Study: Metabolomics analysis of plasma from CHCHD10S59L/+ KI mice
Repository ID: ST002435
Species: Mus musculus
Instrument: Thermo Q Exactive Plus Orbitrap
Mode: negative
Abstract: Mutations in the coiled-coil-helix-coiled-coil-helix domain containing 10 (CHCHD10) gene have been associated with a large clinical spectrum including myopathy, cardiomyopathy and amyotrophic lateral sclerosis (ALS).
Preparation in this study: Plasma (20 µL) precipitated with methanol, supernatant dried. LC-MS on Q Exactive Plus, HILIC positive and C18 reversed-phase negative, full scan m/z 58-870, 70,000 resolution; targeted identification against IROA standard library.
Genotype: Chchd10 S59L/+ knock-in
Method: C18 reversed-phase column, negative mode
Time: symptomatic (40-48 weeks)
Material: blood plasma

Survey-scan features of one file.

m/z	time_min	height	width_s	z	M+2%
436.867	0.65	2.9e5	2	1	74
444.820	0.65	2.4e5	2	1	-
324.883	0.65	2.3e5	2	-	-
564.830	0.65	2.1e5	1	-	-
452.845	0.65	1.9e5	2	-	-
612.770	0.65	1.7e5	2	-	-
434.873	0.66	9.6e5	2	-	-
421.842	0.66	9.6e5	2	1	-
164.927	0.66	8.3e5	3	-	-
330.840	0.66	5.3e5	2	-	-
178.948	0.66	5.1e5	3	-	-
314.862	0.66	4.9e5	2	-	-
535.823	0.66	4.9e5	2	1	18
548.853	0.66	4.8e5	1	1	20
200.880	0.66	4.1e5	2	-	-
532.876	0.66	4.1e5	2	1	28
278.908	0.66	4.0e5	2	1	44
118.965	0.66	3.6e5	3	-	-
262.931	0.66	3.3e5	2	-	-
218.982	0.66	3.1e5	2	-	-
386.940	0.66	3.0e5	2	1	44
551.800	0.66	2.8e5	2	-	-
519.845	0.66	2.7e5	2	1	36
320.887	0.66	2.6e5	2	-	-
244.964	0.66	2.6e5	2	1	33
516.898	0.66	2.0e5	1	1	-
292.930	0.66	1.8e5	2	-	-
265.878	0.66	1.7e5	3	-	-
428.843	0.66	1.5e5	2	-	-
215.868	0.66	9.9e5	3	-	-
114.988	0.66	6.3e5	3	1	17
227.894	0.66	3.8e5	24	-	-
150.946	0.66	2.0e5	3	-	-
102.987	0.66	2.0e5	3	-	-
616.841	0.66	1.8e5	1	-	-
372.902	0.66	1.0e6	1	-	-
113.925	0.66	9.6e5	22	-	-
486.883	0.66	6.8e5	1	-	-
359.872	0.66	6.6e5	1	-	-
197.902	0.66	6.5e5	25	-	-
343.894	0.66	5.6e5	1	-	-
473.852	0.66	3.5e5	1	-	-
470.905	0.66	3.5e5	1	-	-
489.829	0.66	3.4e5	1	-	-
502.860	0.66	3.3e5	1	1	-
298.897	0.66	1.9e5	1	-	-
603.810	0.66	1.9e5	1	-	-
163.897	0.66	1.8e5	2	-	-
303.913	0.66	1.7e5	4	-	-
382.849	0.66	1.6e5	1	-	-
440.889	0.67	9.9e5	1	-	-
427.858	0.67	5.7e5	1	-	-
408.935	0.67	5.0e5	1	-	-
268.869	0.67	4.6e5	1	-	-
411.882	0.67	4.4e5	1	-	-
132.867	0.67	3.4e5	1	-	-
340.947	0.67	3.3e5	1	-	-
420.842	0.67	3.1e5	2	-	-
495.846	0.67	2.9e5	1	-	-
336.856	0.67	2.5e5	1	-	-
433.874	0.67	2.5e5	2	-	-
329.839	0.67	2.5e5	1	-	-
320.879	0.67	2.4e5	1	-	-
388.877	0.67	1.6e5	2	-	-
133.923	0.67	1.6e5	2	-	-
134.864	0.67	1.5e5	2	-	-
508.875	0.67	6.5e5	1	-	-
184.915	0.67	6.2e5	1	-	-
492.899	0.67	5.5e5	1	1	-
576.863	0.67	5.3e5	1	-	-
644.849	0.67	4.6e5	1	-	-
592.838	0.67	4.4e5	1	-	-
524.850	0.67	4.0e5	1	-	-
660.824	0.67	3.4e5	1	-	-
102.956	0.67	3.1e5	3	-	-
712.837	0.67	2.9e5	1	-	-
456.864	0.67	2.6e5	1	-	-
297.901	0.67	2.6e5	2	-	-
260.917	0.67	1.7e5	2	-	-
608.812	0.67	1.7e5	2	-	-
342.872	0.67	1.6e5	1	-	-
488.829	0.67	1.6e5	1	-	-
501.862	0.67	1.6e5	1	-	-
371.901	0.68	9.5e5	2	-	-
582.879	0.68	8.2e5	2	1	14
326.905	0.68	7.7e5	3	-	-
430.929	0.68	7.3e5	1	1	12
650.867	0.68	5.2e5	2	-	-
439.889	0.68	4.4e5	2	-	-
258.918	0.68	4.1e5	4	-	-
498.917	0.68	3.4e5	2	-	-
328.904	0.68	3.1e5	2	-	-
381.862	0.68	3.1e5	3	-	-
728.812	0.68	2.7e5	2	-	-
744.785	0.68	2.2e5	2	-	-
676.799	0.68	2.0e5	1	-	-
517.837	0.68	1.9e5	2	-	-
312.926	0.68	1.9e5	3	-	-
796.797	0.68	1.9e5	1	-	-
426.835	0.68	1.8e5	3	-	-
157.011	0.68	1.8e5	6	-	-
507.877	0.68	1.8e5	1	-	-
523.850	0.68	1.8e5	2	-	-
238.932	0.68	1.6e5	2	-	-
320.892	0.68	1.5e5	1	-	-
734.830	0.68	5.1e5	2	1	26
387.876	0.68	4.6e5	4	-	-
818.791	0.68	3.8e5	2	1	34
455.863	0.68	3.7e5	3	-	-
802.816	0.68	2.7e5	2	-	-
718.854	0.68	2.3e5	1	-	-
566.904	0.68	2.2e5	2	-	-
850.739	0.68	2.1e5	2	-	-
449.850	0.68	1.9e5	2	-	-
700.789	0.68	1.8e5	3	-	-
358.847	0.68	1.7e5	2	-	-
614.829	0.69	9.0e5	3	1	29
546.842	0.69	8.8e5	2	1	22
682.816	0.69	7.6e5	2	1	28
666.842	0.69	6.2e5	2	1	24
588.899	0.69	5.5e5	4	-	-
766.778	0.69	5.2e5	2	1	25
750.803	0.69	5.1e5	2	1	38
698.790	0.69	5.0e5	2	-	-
834.766	0.69	3.1e5	2	-	-
520.911	0.69	1.1e6	6	-	-
672.860	0.69	8.5e5	6	-	-
478.854	0.69	7.4e5	3	1	24
410.867	0.69	5.9e5	4	-	-
824.809	0.69	5.7e5	6	-	-
630.803	0.69	4.8e5	3	-	-
740.848	0.69	4.2e5	5	1	18
656.886	0.69	2.6e5	2	-	-
714.765	0.69	2.6e5	3	-	-
494.828	0.69	2.0e5	2	-	-
743.783	0.69	1.6e5	2	-	-
562.815	0.70	3.5e5	3	-	-
782.751	0.70	2.7e5	2	-	-
412.865	0.70	2.6e5	4	-	-
803.780	0.70	1.9e5	2	1	-
853.747	0.70	1.8e5	1	-	-
811.768	0.70	1.7e5	3	-	-
808.835	0.70	2.5e5	3	-	-
606.872	0.70	2.4e5	6	-	-
795.794	0.70	1.9e5	2	-	-
769.786	0.70	1.6e5	2	1	-
761.799	0.70	1.6e5	2	1	-
605.876	0.71	2.7e5	4	-	-
646.776	0.71	1.7e5	4	-	-
114.989	0.71	7.9e5	2	-	-
806.789	0.71	3.2e5	5	2	-
758.821	0.72	3.0e5	6	-	-
764.808	0.72	2.7e5	5	-	-
814.777	0.72	6.0e5	4	-	-
789.271	0.72	2.3e5	3	1	-
713.795	0.72	2.3e5	4	1	-
757.825	0.72	2.0e5	3	-	-
840.783	0.73	1.0e6	6	-	-
857.758	0.73	5.4e5	5	-	-
773.797	0.73	4.9e5	5	-	-
730.815	0.73	2.7e5	6	-	-
84.989	0.73	2.3e5	7	-	-
822.763	0.73	6.4e5	4	-	-
723.784	0.73	2.0e5	4	-	-
670.814	0.73	1.9e5	4	-	-
790.769	0.74	1.0e6	5	1	14
762.763	0.74	6.3e5	4	-	-
250.965	0.74	5.1e5	6	-	-
690.833	0.74	4.8e5	5	-	-
847.723	0.74	4.6e5	3	-	-
838.690	0.74	3.5e5	3	-	-
453.927	0.74	2.5e5	6	1	-
805.245	0.74	1.7e5	3	-	-
520.817	0.74	1.7e5	3	-	-
823.763	0.74	6.7e5	4	1	-
738.801	0.74	5.3e5	4	-	-
712.795	0.74	5.0e5	4	-	-
689.837	0.74	3.3e5	6	-	-
781.285	0.74	2.3e5	3	-	-
655.797	0.74	2.2e5	4	-	-
832.750	0.74	2.1e5	3	-	-
756.727	0.74	2.0e5	3	-	-
798.258	0.74	1.8e5	3	-	-
503.848	0.74	1.7e5	5	-	-
824.717	0.74	1.5e5	3	-	-
754.775	0.75	6.6e5	4	1	-
864.744	0.75	5.7e5	3	1	28
848.770	0.75	5.1e5	4	1	-
813.730	0.75	4.8e5	2	1	-
778.737	0.75	4.5e5	2	1	26
815.775	0.75	3.4e5	5	1	-
696.821	0.75	2.6e5	5	-	-
504.843	0.75	2.5e5	4	-	-
807.789	0.75	2.1e5	5	-	-
763.265	0.75	2.0e5	3	-	-
572.830	0.75	2.0e5	4	-	-
640.818	0.75	2.0e5	3	-	-
731.815	0.75	1.9e5	3	-	-
700.716	0.75	1.9e5	3	-	-
739.304	0.75	1.6e5	4	-	-
